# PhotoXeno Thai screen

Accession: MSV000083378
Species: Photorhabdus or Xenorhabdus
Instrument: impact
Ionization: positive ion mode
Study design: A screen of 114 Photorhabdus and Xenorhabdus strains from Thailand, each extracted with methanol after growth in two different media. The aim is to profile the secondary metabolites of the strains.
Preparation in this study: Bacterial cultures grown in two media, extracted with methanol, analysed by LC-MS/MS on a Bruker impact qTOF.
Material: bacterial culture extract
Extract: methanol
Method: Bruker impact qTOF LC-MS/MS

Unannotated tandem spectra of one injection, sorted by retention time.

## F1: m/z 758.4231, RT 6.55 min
102.0661 18 / 113.0585 6 /
124.0802 18 / 131.0684 14 /
133.0855 100 / 134.0872 8 /
146.0939 13 / 155.0980 18 /
168.1073 16 / 175.0968 7 /
177.1122 71 / 188.1007 5 /
199.1251 20 / 212.1334 5 /
221.1377 23 / 265.1645 13 /
287.1783 6 / 289.1630 5 /
309.1916 5 / 327.2018 5 /
393.2074 4 / 397.2415 6 /
415.2540 6 / 449.1989 6 /
467.2031 6 / 489.1851 15 /
755.9537 5 / 758.4258 25

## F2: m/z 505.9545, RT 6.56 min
102.0663 32 / 103.0377 3 /
111.0721 3 / 117.0896 7 /
124.0799 38 / 131.0699 4 /
133.0851 100 / 134.0890 5 /
146.0931 25 / 155.0985 49 /
156.1026 4 / 166.0879 3 /
168.1072 13 / 175.0964 6 /
177.1121 74 / 178.1153 3 /
190.1203 5 / 199.1257 28 /
211.1134 3 / 221.1388 36 /
222.1414 4 / 243.1514 25 /
265.1649 16 / 279.8387 3 /
287.1761 3 / 309.1901 5 /
353.2166 4 / 473.1505 2

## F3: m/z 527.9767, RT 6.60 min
102.0665 29 / 103.0373 6 /
124.0801 25 / 131.0689 6 /
133.0853 100 / 144.0768 36 /
146.0925 25 / 155.0975 26 /
166.0893 52 / 168.1055 11 /
177.1131 57 / 188.1030 36 /
190.1206 6 / 199.1249 13 /
210.1165 23 / 221.1361 23 /
232.1289 14 / 243.1488 7 /
254.1424 14 / 265.1667 9 /
276.1560 9 / 287.1682 7 /
298.1692 6 / 301.8449 6 /
302.1726 6 / 449.1925 14 /
508.2020 9 / 527.9742 7

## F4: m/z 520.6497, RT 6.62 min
102.0667 27 / 111.0727 7 /
124.0799 60 / 131.0697 14 /
133.0852 100 / 146.0928 32 /
151.0632 4 / 155.0979 40 /
166.0899 4 / 168.1072 17 /
175.0980 4 / 177.1117 64 /
189.0999 5 / 190.1213 6 /
199.1238 30 / 221.1383 29 /
222.1433 5 / 243.1521 17 /
254.1401 5 / 265.1645 17 /
287.1819 4 / 331.2055 4 /
449.1902 9 / 473.1492 10 /
479.1837 5 / 503.1087 10 /
504.1164 4 / 517.2242 5

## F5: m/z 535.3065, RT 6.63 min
102.0661 32 / 111.0713 4 /
117.0905 3 / 124.0797 28 /
131.0703 4 / 133.0853 100 /
134.0878 5 / 146.0928 22 /
155.0985 45 / 161.1177 2 /
166.0901 4 / 168.1062 11 /
175.0963 3 / 177.1123 66 /
178.1160 5 / 188.1020 4 /
190.1195 5 / 199.1255 28 /
221.1387 23 / 222.1412 3 /
232.1296 3 / 243.1518 20 /
265.1651 11 / 287.1776 3 /
309.1917 4 / 449.1927 5 /
467.2016 2 / 473.1488 3

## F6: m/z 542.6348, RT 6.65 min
102.0664 16 / 103.0371 5 /
124.0800 23 / 133.0854 100 /
144.0755 23 / 146.0937 20 /
155.0993 17 / 166.0908 35 /
167.0871 4 / 168.1056 10 /
175.0969 6 / 177.1121 54 /
188.1032 30 / 190.1186 7 /
199.1246 19 / 210.1174 15 /
221.1381 16 / 232.1283 14 /
243.1516 6 / 245.1393 4 /
254.1435 14 / 265.1648 16 /
276.1562 9 / 287.1725 10 /
301.8416 5 / 309.1907 7 /
539.2593 5 / 542.6321 12

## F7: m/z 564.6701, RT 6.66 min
102.0663 30 / 111.0721 6 /
117.0902 5 / 124.0796 31 /
131.0700 5 / 133.0852 100 /
134.0879 4 / 144.0759 9 /
146.0932 22 / 155.0985 39 /
166.0902 11 / 168.1069 7 /
175.0963 3 / 177.1121 65 /
178.1168 3 / 188.1034 10 /
190.1209 4 / 199.1257 25 /
210.1160 8 / 221.1384 35 /
232.1295 6 / 243.1516 21 /
254.1425 5 / 265.1644 15 /
276.1550 3 / 287.1780 3 /
309.1917 5 / 563.0013 3

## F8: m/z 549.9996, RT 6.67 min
102.0664 28 / 111.0710 4 /
117.0899 5 / 124.0797 34 /
131.0691 4 / 133.0852 100 /
134.0874 4 / 144.0768 4 /
146.0933 22 / 155.0985 42 /
164.1036 3 / 166.0905 5 /
168.1068 13 / 175.0977 4 /
177.1123 64 / 178.1146 3 /
190.1201 6 / 199.1250 36 /
210.1159 2 / 212.1326 2 /
219.1237 3 / 221.1385 37 /
222.1419 4 / 243.1514 15 /
265.1636 14 / 266.1664 3 /
287.1793 4 / 309.1918 5

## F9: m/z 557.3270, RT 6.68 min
102.0660 19 / 103.0371 8 /
117.0902 9 / 124.0801 20 /
133.0850 100 / 134.0877 5 /
144.0758 34 / 146.0938 15 /
155.0988 22 / 166.0900 47 /
168.1072 13 / 177.1122 45 /
178.1154 5 / 188.1032 37 /
190.1173 5 / 199.1255 17 /
210.1164 22 / 212.1343 4 /
221.1392 31 / 232.1301 13 /
243.1511 16 / 254.1436 14 /
265.1642 17 / 276.1537 9 /
287.1719 6 / 298.1695 5 /
309.1913 5 / 331.1926 4

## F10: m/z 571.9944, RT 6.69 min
102.0664 21 / 117.0896 7 /
124.0794 25 / 133.0851 100 /
134.0887 6 / 144.0763 40 /
146.0929 16 / 155.0978 26 /
166.0902 48 / 168.1072 10 /
175.0957 5 / 177.1122 54 /
188.1030 35 / 199.1244 20 /
210.1167 26 / 221.1385 29 /
232.1297 19 / 243.1504 17 /
254.1436 16 / 257.8166 6 /
265.1655 9 / 276.1554 11 /
287.1685 5 / 298.1669 6 /
301.8428 6 / 309.1914 5 /
569.1019 10 / 570.3361 5

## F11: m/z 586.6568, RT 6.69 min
102.0664 18 / 117.0895 5 /
124.0799 19 / 131.0694 5 /
133.0852 67 / 144.0760 38 /
146.0934 14 / 155.0989 16 /
166.0897 41 / 168.1075 6 /
177.1122 46 / 188.1031 32 /
199.1254 12 / 210.1168 18 /
221.1385 22 / 232.1293 22 /
243.1513 9 / 254.1428 13 /
257.8155 5 / 265.1646 8 /
276.1552 9 / 287.1703 4 /
298.1693 4 / 579.3327 5 /
579.6608 4 / 584.6533 4 /
585.0045 13 / 586.6586 100

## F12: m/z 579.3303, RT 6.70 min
102.0663 31 / 111.0716 5 /
117.0899 8 / 124.0796 38 /
131.0699 6 / 133.0852 100 /
134.0890 6 / 144.0762 7 /
146.0933 20 / 155.0983 45 /
166.0898 8 / 168.1071 9 /
175.0959 4 / 177.1122 73 /
178.1150 4 / 188.1030 7 /
190.1199 4 / 199.1251 31 /
210.1165 5 / 221.1383 34 /
232.1292 5 / 243.1515 23 /
254.1419 4 / 265.1649 15 /
287.1783 4 / 309.1900 6 /
353.2180 4 / 579.3385 3

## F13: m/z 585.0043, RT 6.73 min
102.0662 23 / 117.0901 6 /
124.0796 26 / 131.0696 4 /
133.0855 100 / 134.0889 6 /
144.0765 33 / 146.0934 21 /
155.0980 22 / 166.0904 46 /
168.1075 12 / 175.0974 5 /
177.1123 65 / 188.1030 43 /
193.1118 4 / 199.1252 23 /
210.1159 22 / 221.1381 28 /
232.1283 18 / 243.1515 14 /
254.1416 15 / 265.1647 14 /
276.1563 8 / 287.1714 8 /
298.1683 5 / 301.8406 4 /
309.1931 4 / 585.0106 5

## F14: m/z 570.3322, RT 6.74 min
102.0669 19 / 103.0374 15 /
123.0598 23 / 124.0796 29 /
133.0852 100 / 134.0890 10 /
144.0760 25 / 146.0930 29 /
155.0982 34 / 166.0904 31 /
167.0852 13 / 175.0977 7 /
177.1119 46 / 188.1029 27 /
190.1199 8 / 199.1242 18 /
210.1160 12 / 212.1357 7 /
221.1385 30 / 232.1324 15 /
243.1516 13 / 254.1455 11 /
255.1424 7 / 265.1666 13 /
276.1513 7 / 287.1767 14 /
338.8731 8 / 570.3295 8

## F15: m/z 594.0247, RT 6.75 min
102.0661 30 / 111.0713 4 /
117.0894 6 / 124.0798 35 /
131.0694 6 / 133.0853 100 /
134.0883 6 / 144.0766 5 /
146.0929 25 / 155.0984 45 /
166.0894 4 / 168.1068 10 /
175.0961 5 / 177.1120 74 /
178.1147 3 / 188.1035 5 /
190.1201 6 / 199.1249 34 /
210.1155 4 / 212.1329 3 /
221.1385 38 / 232.1293 3 /
243.1512 26 / 265.1646 18 /
287.1767 5 / 309.1907 8 /
353.2170 3 / 594.0190 3

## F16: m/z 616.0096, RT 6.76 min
102.0663 13 / 117.0903 4 /
124.0791 14 / 131.0694 5 /
133.0853 67 / 134.0886 5 /
144.0762 29 / 146.0932 9 /
155.0984 15 / 166.0900 31 /
168.1071 5 / 177.1124 36 /
188.1032 29 / 190.1197 3 /
199.1249 13 / 210.1163 16 /
221.1387 15 / 232.1294 14 /
243.1503 5 / 254.1422 12 /
265.1651 7 / 276.1555 9 /
287.1684 4 / 298.1686 4 /
309.1904 3 / 331.1902 3 /
614.3564 11 / 616.0093 100

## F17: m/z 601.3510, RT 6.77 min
102.0661 23 / 117.0900 9 /
124.0797 29 / 131.0691 9 /
133.0853 100 / 134.0881 6 /
144.0765 34 / 146.0929 11 /
155.0977 23 / 166.0897 49 /
168.1079 9 / 177.1122 55 /
178.1147 5 / 188.1024 34 /
190.1204 5 / 199.1251 26 /
210.1161 24 / 221.1384 32 /
232.1296 19 / 243.1502 14 /
254.1424 13 / 265.1646 14 /
276.1554 11 / 287.1709 6 /
298.1675 7 / 304.1765 6 /
309.1931 5 / 316.8528 5

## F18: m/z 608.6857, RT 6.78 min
102.0662 28 / 113.0588 3 /
117.0902 7 / 124.0798 33 /
131.0695 9 / 133.0852 100 /
134.0885 7 / 144.0759 6 /
146.0933 26 / 155.0987 49 /
166.0898 7 / 168.1069 9 /
175.0957 6 / 177.1122 71 /
178.1156 4 / 188.1030 6 /
190.1194 5 / 199.1251 34 /
210.1177 5 / 221.1386 42 /
232.1289 4 / 243.1514 22 /
254.1432 3 / 265.1647 19 /
287.1765 6 / 304.1758 11 /
309.1909 8 / 608.6837 4

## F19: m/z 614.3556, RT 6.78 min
102.0661 24 / 117.0907 7 /
124.0797 27 / 131.0690 7 /
133.0852 100 / 134.0881 7 /
144.0766 34 / 146.0929 25 /
155.0985 23 / 166.0899 47 /
168.1071 10 / 177.1120 54 /
178.1163 5 / 188.1033 42 /
190.1198 6 / 199.1246 20 /
210.1165 28 / 221.1383 30 /
232.1297 19 / 243.1505 13 /
254.1420 14 / 257.8176 6 /
265.1645 12 / 276.1557 16 /
298.1683 5 / 301.8429 6 /
309.1895 5 / 614.3559 11

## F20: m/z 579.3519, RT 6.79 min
102.0666 23 / 104.0524 8 /
117.0887 14 / 124.0797 21 /
131.0702 11 / 133.0848 100 /
134.0874 7 / 144.0778 13 /
146.0933 38 / 155.0988 36 /
166.0894 19 / 168.1079 14 /
177.1115 37 / 188.1010 12 /
199.1263 35 / 219.1223 6 /
221.1374 22 / 224.1039 7 /
225.1139 7 / 243.1510 16 /
245.1381 6 / 265.1657 17 /
279.1668 8 / 326.1571 7 /
499.7687 10 / 507.2770 6 /
529.7127 7 / 576.9952 11

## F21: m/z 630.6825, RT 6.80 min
102.0660 15 / 117.0902 7 /
124.0798 28 / 131.0695 7 /
133.0851 100 / 134.0883 8 /
144.0760 43 / 146.0933 21 /
155.0982 22 / 166.0899 50 /
168.1078 9 / 177.1120 67 /
188.1028 42 / 190.1190 7 /
199.1247 15 / 210.1161 29 /
221.1385 32 / 232.1296 20 /
243.1503 13 / 254.1426 17 /
265.1636 11 / 276.1550 11 /
287.1700 8 / 298.1696 5 /
326.1575 49 / 327.1613 9 /
629.0332 14 / 630.6859 87

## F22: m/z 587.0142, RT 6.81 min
102.0674 30 / 124.0808 18 /
133.0855 100 / 137.0423 13 /
144.0759 40 / 146.0928 19 /
155.0969 16 / 166.0897 30 /
168.1067 14 / 177.1130 72 /
188.1053 14 / 210.1172 12 /
212.1333 14 / 221.1398 44 /
232.1298 12 / 243.1517 22 /
250.1432 13 / 254.1441 17 /
265.1689 12 / 276.1587 18 /
309.1881 12 / 326.1575 94 /
413.2832 11 / 437.2774 12 /
521.2111 21 / 522.2167 13 /
584.2280 37 / 585.2252 22

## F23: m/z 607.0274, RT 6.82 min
102.0664 20 / 113.0585 5 /
117.0912 6 / 124.0797 40 /
131.0692 4 / 133.0853 100 /
134.0894 4 / 145.0719 7 /
146.0929 16 / 155.0985 34 /
167.0856 4 / 168.1063 9 /
175.0973 5 / 177.1127 63 /
178.1158 5 / 188.1051 4 /
189.1004 4 / 190.1201 7 /
199.1252 34 / 210.1152 3 /
212.1353 6 / 221.1380 38 /
243.1521 18 / 265.1655 16 /
287.1765 4 / 304.1759 5 /
309.1903 7 / 375.2307 4

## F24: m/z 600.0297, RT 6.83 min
102.0659 18 / 103.0369 15 /
117.0895 20 / 124.0800 66 /
133.0853 100 / 144.0756 19 /
146.0935 30 / 155.0989 41 /
162.0883 11 / 166.0905 18 /
168.1079 23 / 177.1132 62 /
188.1015 12 / 199.1236 18 /
221.1358 18 / 243.1402 20 /
265.1707 11 / 304.1739 14 /
340.2607 24 / 354.2709 23 /
355.2776 18 / 375.2276 12 /
417.1829 40 / 467.3557 13 /
499.5160 13 / 596.3063 15 /
597.3119 11 / 598.2451 11

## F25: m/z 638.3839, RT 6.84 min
102.0662 22 / 113.0580 3 /
117.0905 7 / 124.0798 33 /
131.0698 9 / 133.0852 100 /
134.0887 6 / 144.0761 5 /
146.0928 22 / 155.0986 40 /
166.0897 6 / 168.1075 13 /
175.0966 6 / 177.1121 69 /
178.1150 5 / 188.1037 6 /
190.1199 5 / 199.1253 31 /
210.1162 5 / 221.1386 43 /
232.1288 4 / 243.1512 25 /
265.1647 25 / 287.1773 8 /
309.1902 8 / 353.2163 4 /
397.2418 3 / 638.3804 3

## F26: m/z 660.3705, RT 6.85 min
102.0659 18 / 117.0911 7 /
124.0800 22 / 131.0696 5 /
133.0855 87 / 144.0762 39 /
146.0934 10 / 155.0986 16 /
166.0904 38 / 168.1065 7 /
175.0956 4 / 177.1127 53 /
178.1161 4 / 188.1033 36 /
199.1253 16 / 210.1166 27 /
221.1391 26 / 232.1296 21 /
243.1500 7 / 254.1423 20 /
265.1648 12 / 276.1560 10 /
287.1687 5 / 298.1675 6 /
301.8416 5 / 658.3825 13 /
658.7161 13 / 660.3702 100

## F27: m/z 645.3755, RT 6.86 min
102.0666 22 / 117.0906 9 /
124.0802 24 / 131.0692 8 /
133.0853 100 / 134.0895 6 /
144.0764 27 / 146.0923 16 /
155.0988 31 / 166.0898 41 /
168.1071 6 / 177.1118 56 /
188.1036 32 / 199.1251 21 /
210.1159 26 / 213.7910 5 /
221.1379 34 / 232.1292 19 /
243.1506 15 / 254.1424 18 /
265.1639 14 / 276.1562 13 /
287.1705 9 / 301.8421 6 /
309.1917 9 / 331.1961 7 /
345.8701 5 / 449.1913 6

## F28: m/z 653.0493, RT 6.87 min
102.0662 24 / 111.0715 3 /
117.0897 7 / 124.0793 36 /
131.0695 7 / 133.0852 100 /
134.0886 6 / 144.0765 6 /
146.0932 23 / 155.0985 40 /
166.0899 7 / 168.1070 13 /
175.0959 7 / 177.1122 72 /
188.1040 5 / 190.1205 5 /
199.1251 32 / 210.1159 4 /
212.1333 4 / 221.1380 40 /
232.1292 6 / 243.1511 23 /
265.1645 21 / 276.1546 4 /
287.1776 8 / 309.1901 9 /
353.2146 3 / 653.0482 4

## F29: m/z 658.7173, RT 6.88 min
102.0663 16 / 111.0713 7 /
117.0906 13 / 124.0797 22 /
133.0853 100 / 144.0762 28 /
146.0925 13 / 155.0981 23 /
166.0907 31 / 168.1079 8 /
177.1125 55 / 188.1029 30 /
190.1204 6 / 199.1249 19 /
210.1163 19 / 221.1395 32 /
232.1299 21 / 243.1511 15 /
254.1428 19 / 265.1642 12 /
276.1548 11 / 298.1664 7 /
301.8435 6 / 309.1918 8 /
392.2539 10 / 449.1900 11 /
450.1959 7 / 658.7261 6

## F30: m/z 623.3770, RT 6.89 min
102.0670 18 / 124.0795 36 /
133.0846 100 / 134.0886 17 /
144.0753 34 / 146.0916 35 /
155.0974 29 / 157.0851 10 /
166.0899 32 / 168.1075 26 /
177.1115 89 / 188.1033 17 /
199.1249 27 / 210.1180 13 /
212.1317 13 / 221.1391 32 /
233.1658 29 / 243.1525 32 /
254.1404 15 / 261.1591 21 /
265.1653 14 / 279.8191 14 /
287.1777 11 / 392.2529 58 /
449.1939 31 / 450.1972 10 /
505.1551 10 / 551.3084 10

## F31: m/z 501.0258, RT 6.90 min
102.0663 43 / 111.0715 6 /
117.0904 5 / 124.0797 47 /
131.0706 4 / 133.0851 100 /
134.0894 3 / 144.0767 7 /
146.0931 34 / 155.0984 39 /
164.1044 2 / 166.0905 6 /
168.1071 16 / 175.0963 4 /
177.1120 57 / 178.1155 4 /
188.1026 5 / 190.1200 6 /
199.1254 22 / 210.1167 2 /
212.1331 3 / 221.1385 25 /
232.1300 3 / 243.1511 11 /
254.1422 3 / 265.1647 12 /
309.1908 4 / 353.2164 2

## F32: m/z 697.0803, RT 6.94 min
102.0662 22 / 111.0719 5 /
113.0589 5 / 117.0899 8 /
124.0798 23 / 131.0690 9 /
133.0851 100 / 134.0889 8 /
144.0758 11 / 146.0933 19 /
155.0986 32 / 161.1168 4 /
166.0900 10 / 168.1069 12 /
175.0958 5 / 177.1123 70 /
188.1034 11 / 190.1202 7 /
199.1249 25 / 210.1162 6 /
221.1387 37 / 232.1300 6 /
243.1519 24 / 254.1411 5 /
265.1651 19 / 287.1771 7 /
309.1925 8 / 353.2169 5

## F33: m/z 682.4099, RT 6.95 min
102.0671 27 / 117.0900 8 /
124.0798 39 / 131.0695 10 /
133.0852 100 / 134.0883 8 /
144.0777 5 / 146.0932 22 /
155.0979 42 / 168.1076 7 /
175.0959 6 / 177.1125 74 /
178.1153 5 / 188.1035 9 /
190.1181 5 / 199.1256 30 /
210.1154 5 / 212.1329 7 /
221.1388 36 / 243.1512 24 /
254.1433 8 / 265.1655 21 /
287.1770 6 / 309.1924 7 /
326.2450 6 / 340.2602 5 /
439.3264 10 / 453.3428 7

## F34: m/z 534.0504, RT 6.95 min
102.0663 41 / 111.0717 4 /
117.0898 6 / 124.0797 50 /
131.0699 5 / 133.0853 100 /
134.0889 5 / 144.0762 9 /
146.0933 33 / 155.0986 37 /
166.0900 9 / 168.1070 15 /
175.0965 4 / 177.1123 63 /
178.1153 4 / 188.1034 8 /
190.1202 7 / 199.1250 26 /
210.1158 7 / 212.1337 3 /
221.1389 28 / 232.1297 5 /
243.1517 14 / 254.1426 4 /
265.1646 12 / 279.8397 2 /
309.1912 5 / 534.0459 6

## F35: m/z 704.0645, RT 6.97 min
102.0666 21 / 117.0896 9 /
124.0799 22 / 131.0708 10 /
133.0855 100 / 144.0760 32 /
146.0928 12 / 155.0975 12 /
157.0845 6 / 166.0914 30 /
175.0968 6 / 177.1118 65 /
188.1032 29 / 190.1195 7 /
199.1246 23 / 210.1165 23 /
221.1389 30 / 222.1405 9 /
232.1311 21 / 243.1509 15 /
254.1432 12 / 265.1638 11 /
276.1557 11 / 287.1278 15 /
298.1697 7 / 309.1947 11 /
702.4247 7 / 704.0627 39

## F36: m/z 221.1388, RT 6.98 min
103.0524 14 / 115.0528 40 /
116.0572 5 / 117.0694 8 /
128.0611 32 / 129.0683 11 /
134.9553 10 / 141.0704 64 /
147.0422 9 / 152.0623 17 /
153.0689 31 / 154.0784 28 /
155.0582 10 / 155.0847 15 /
164.0594 6 / 165.0691 20 /
167.0812 6 / 169.1014 6 /
176.0618 6 / 177.0681 8 /
178.0780 100 / 179.0855 61 /
180.0880 8 / 181.0657 30 /
182.0722 52 / 195.0801 5 /
207.0809 7 / 210.0683 9

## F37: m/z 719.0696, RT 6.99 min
102.0664 17 / 113.0578 8 /
117.0905 11 / 124.0794 26 /
133.0849 100 / 134.0894 9 /
144.0769 42 / 146.0935 19 /
155.0992 21 / 166.0902 53 /
175.0955 11 / 177.1117 57 /
188.1025 51 / 190.1183 8 /
199.1252 15 / 210.1161 26 /
221.1380 23 / 232.1310 21 /
243.1508 16 / 254.1425 13 /
257.8187 7 / 265.1647 18 /
276.1548 9 / 287.1696 8 /
298.1676 10 / 301.8434 7 /
717.4235 14 / 719.0720 43

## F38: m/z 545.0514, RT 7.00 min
102.0662 40 / 111.0720 4 /
117.0899 5 / 124.0798 46 /
131.0694 5 / 133.0852 100 /
134.0888 4 / 144.0760 7 /
146.0930 37 / 155.0984 39 /
166.0899 6 / 168.1069 14 /
175.0967 5 / 177.1122 69 /
178.1157 4 / 188.1031 8 /
190.1199 6 / 199.1253 28 /
210.1165 4 / 212.1334 2 /
221.1382 29 / 232.1287 4 /
243.1517 16 / 265.1645 14 /
279.8413 3 / 287.1758 3 /
309.1912 6 / 545.0535 3

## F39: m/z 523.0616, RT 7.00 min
102.0662 29 / 103.0365 4 /
111.0723 6 / 117.0903 7 /
124.0796 45 / 131.0679 4 /
133.0859 100 / 134.0880 5 /
144.0655 13 / 146.0929 32 /
155.0989 27 / 156.0986 4 /
157.0847 4 / 158.0928 5 /
166.0907 9 / 168.1079 22 /
177.1122 58 / 178.1134 9 /
190.1206 6 / 199.1255 32 /
210.1160 7 / 221.1389 23 /
232.1291 6 / 243.1520 14 /
254.1432 5 / 265.1617 7 /
280.1708 4 / 309.1909 10

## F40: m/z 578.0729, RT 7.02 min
102.0662 31 / 117.0900 7 /
124.0797 23 / 131.0692 7 /
133.0853 90 / 144.0762 46 /
146.0936 20 / 155.0984 22 /
166.0897 53 / 168.1071 13 /
177.1125 52 / 188.1029 43 /
199.1253 17 / 210.1162 22 /
221.1184 9 / 221.1379 24 /
232.1292 28 / 235.7930 12 /
243.1499 11 / 254.1427 19 /
265.1450 9 / 265.1639 8 /
276.1558 11 / 279.8195 9 /
298.1708 6 / 309.1698 9 /
576.3167 7 / 578.0714 100

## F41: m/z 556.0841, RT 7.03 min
102.0663 40 / 111.0719 5 /
117.0901 6 / 124.0797 46 /
131.0698 5 / 133.0853 100 /
134.0890 5 / 144.0762 8 /
146.0931 34 / 155.0986 39 /
166.0903 7 / 168.1074 15 /
175.0967 4 / 177.1123 66 /
178.1154 4 / 188.1033 6 /
190.1200 7 / 199.1253 28 /
210.1168 5 / 212.1339 4 /
221.1383 33 / 232.1291 5 /
243.1518 16 / 254.1442 3 /
265.1646 14 / 279.8411 3 /
309.1897 6 / 353.2159 3

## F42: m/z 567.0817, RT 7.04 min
102.0662 43 / 111.0717 4 /
117.0897 4 / 124.0798 48 /
131.0699 5 / 133.0852 100 /
134.0880 5 / 144.0764 8 /
146.0931 36 / 155.0985 41 /
166.0905 6 / 168.1071 14 /
175.0966 5 / 177.1122 69 /
178.1151 3 / 188.1030 9 /
190.1202 8 / 199.1250 29 /
210.1159 5 / 212.1340 3 /
221.1383 32 / 232.1298 4 /
243.1513 15 / 265.1648 14 /
279.8407 3 / 287.1763 3 /
309.1913 5 / 353.2150 3

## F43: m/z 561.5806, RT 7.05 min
102.0666 40 / 103.0382 3 /
117.0902 5 / 124.0799 39 /
131.0691 7 / 133.0853 100 /
134.0890 3 / 144.0763 19 /
146.0932 32 / 155.0982 31 /
166.0903 22 / 168.1068 10 /
177.1124 70 / 188.1036 20 /
190.1199 8 / 199.1250 29 /
210.1151 9 / 221.1164 4 /
221.1382 26 / 232.1287 13 /
243.1512 13 / 254.1419 6 /
265.1642 16 / 276.1565 3 /
287.1716 4 / 301.8435 5 /
309.1905 6 / 353.2156 3

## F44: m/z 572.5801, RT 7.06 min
102.0662 37 / 117.0891 5 /
124.0795 47 / 131.0698 4 /
133.0852 100 / 134.0885 3 /
144.0762 24 / 146.0932 34 /
155.0986 34 / 166.0898 22 /
168.1067 20 / 175.0972 5 /
177.1123 63 / 188.1031 23 /
190.1207 8 / 199.1248 27 /
210.1171 11 / 212.1326 4 /
221.1385 30 / 232.1295 11 /
243.1503 13 / 254.1423 9 /
257.8168 4 / 265.1647 14 /
276.1563 4 / 287.1694 5 /
298.1676 4 / 301.8439 4

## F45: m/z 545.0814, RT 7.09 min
102.0666 48 / 117.0902 27 /
124.0799 75 / 133.0846 100 /
134.0887 8 / 144.0757 14 /
146.0934 52 / 155.0974 39 /
166.0891 24 / 168.1077 24 /
175.0858 9 / 177.1127 89 /
188.1015 23 / 190.1193 27 /
199.1250 34 / 210.1172 12 /
212.1306 7 / 221.1392 30 /
225.7973 8 / 232.1302 9 /
243.1415 7 / 254.1425 11 /
258.1383 6 / 265.1647 16 /
276.1595 8 / 299.1931 8 /
309.1907 8 / 441.2476 9

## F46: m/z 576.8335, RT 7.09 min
102.0660 43 / 111.0711 4 /
117.0900 7 / 124.0799 47 /
131.0696 6 / 133.0853 100 /
134.0887 6 / 144.0759 6 /
146.0928 32 / 155.0986 34 /
166.0896 5 / 168.1066 18 /
175.0964 5 / 177.1122 67 /
178.1157 3 / 188.1036 6 /
190.1203 9 / 199.1255 28 /
210.1161 4 / 212.1336 4 /
219.1247 3 / 221.1388 29 /
232.1296 3 / 243.1515 21 /
265.1652 16 / 287.1777 3 /
309.1899 8 / 353.2171 3

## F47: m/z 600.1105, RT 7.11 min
102.0662 42 / 117.0900 7 /
124.0799 49 / 131.0694 6 /
133.0851 100 / 134.0888 5 /
144.0763 9 / 146.0932 33 /
155.0985 40 / 166.0898 13 /
168.1069 15 / 175.0966 4 /
177.1122 73 / 178.1153 4 /
188.1032 9 / 190.1201 8 /
199.1255 26 / 210.1164 6 /
212.1325 5 / 221.1385 40 /
232.1297 6 / 243.1516 18 /
254.1414 4 / 265.1650 16 /
279.8396 4 / 287.1778 4 /
309.1903 8 / 353.2155 4

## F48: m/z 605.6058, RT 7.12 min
102.0663 34 / 117.0902 6 /
124.0799 41 / 131.0697 5 /
133.0852 100 / 134.0889 4 /
144.0764 31 / 146.0931 30 /
155.0985 31 / 166.0900 38 /
168.1067 13 / 177.1123 68 /
178.1156 4 / 188.1034 27 /
190.1195 8 / 199.1253 22 /
210.1162 18 / 212.1330 4 /
221.1384 31 / 232.1292 14 /
243.1511 18 / 254.1429 14 /
265.1645 15 / 276.1559 8 /
287.1689 5 / 301.8428 4 /
309.1910 5 / 331.1924 4

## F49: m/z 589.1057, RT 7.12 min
102.0662 30 / 111.0713 4 /
117.0896 6 / 124.0799 42 /
131.0711 4 / 133.0853 100 /
134.0888 5 / 144.0751 4 /
146.0936 31 / 155.0986 39 /
166.0907 6 / 168.1069 12 /
175.0971 5 / 177.1124 58 /
178.1152 4 / 188.1033 8 /
190.1199 12 / 199.1256 28 /
210.1162 4 / 219.1234 3 /
221.1387 30 / 232.1301 4 /
243.1508 16 / 265.1648 13 /
279.8407 4 / 287.1785 5 /
309.1913 6 / 353.2178 3

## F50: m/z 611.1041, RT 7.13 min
102.0663 37 / 111.0718 4 /
117.0900 7 / 124.0799 43 /
131.0696 6 / 133.0853 100 /
134.0888 6 / 144.0768 9 /
146.0933 29 / 155.0986 32 /
166.0903 10 / 168.1068 14 /
175.0959 4 / 177.1123 62 /
178.1152 3 / 188.1035 9 /
190.1201 8 / 199.1255 24 /
210.1163 6 / 212.1335 4 /
221.1387 32 / 232.1292 4 /
243.1512 17 / 254.1432 4 /
265.1648 18 / 276.1556 3 /
287.1766 3 / 309.1913 7

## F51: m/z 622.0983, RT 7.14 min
102.0662 35 / 117.0901 9 /
124.0799 43 / 131.0699 4 /
133.0853 100 / 134.0888 5 /
144.0761 12 / 146.0931 31 /
155.0984 37 / 166.0901 16 /
168.1071 15 / 175.0958 6 /
177.1121 69 / 178.1158 4 /
188.1038 12 / 190.1198 8 /
199.1255 25 / 210.1163 9 /
212.1332 4 / 221.1384 32 /
232.1298 7 / 243.1513 16 /
254.1433 7 / 265.1645 16 /
276.1551 3 / 287.1751 3 /
309.1909 5 / 622.0988 11
